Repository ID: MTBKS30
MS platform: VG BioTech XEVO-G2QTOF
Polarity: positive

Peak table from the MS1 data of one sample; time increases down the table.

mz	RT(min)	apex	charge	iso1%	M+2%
96.960	14.12	1.3e2	-	-	-
164.952	14.12	1.3e2	-	-	-
89.941	14.12	1.2e2	-	-	-
186.978	14.13	1.6e2	-	-	-
145.928	14.13	3.8e2	-	-	-
164.947	14.14	2.1e2	-	-	-
153.130	14.14	1.2e2	-	-	-
134.987	14.17	1.2e2	-	-	-
171.993	14.18	1.4e2	-	-	-
139.960	14.19	3.1e2	-	-	-
241.881	14.19	1.8e2	-	-	-
96.964	14.19	1.3e2	-	-	-
117.934	14.19	3.8e2	-	-	-
184.982	14.19	1.8e2	-	-	-
89.939	14.19	1.6e2	-	-	-
117.930	14.20	2.8e2	-	-	-
182.962	14.20	1.3e2	-	-	-
186.983	14.20	1.3e2	-	-	-
142.959	14.22	4.0e2	-	-	-
154.987	14.22	1.2e2	-	-	-
184.990	14.23	2.1e2	-	-	-
158.009	14.23	1.2e2	-	-	-
146.940	14.25	2.2e2	-	-	-
139.966	14.25	2.9e2	-	-	-
145.932	14.26	3.2e2	-	-	-
171.992	14.26	1.4e2	-	-	-
128.971	14.26	1.3e2	-	-	-
202.950	14.27	1.3e2	-	-	-
142.966	14.28	1.2e2	-	-	-
130.008	14.28	1.6e2	-	-	-
145.953	14.29	1.6e2	-	-	-
154.988	14.29	1.6e2	-	-	-
182.957	14.29	1.7e2	-	-	-
97.970	14.32	2.8e2	-	-	-
184.986	14.32	2.6e2	-	-	-
136.947	14.33	1.6e2	-	-	-
131.971	14.33	1.4e2	-	-	-
169.976	14.34	1.7e2	-	-	-
164.951	14.34	1.6e2	-	-	-
154.966	14.35	1.8e2	-	-	-
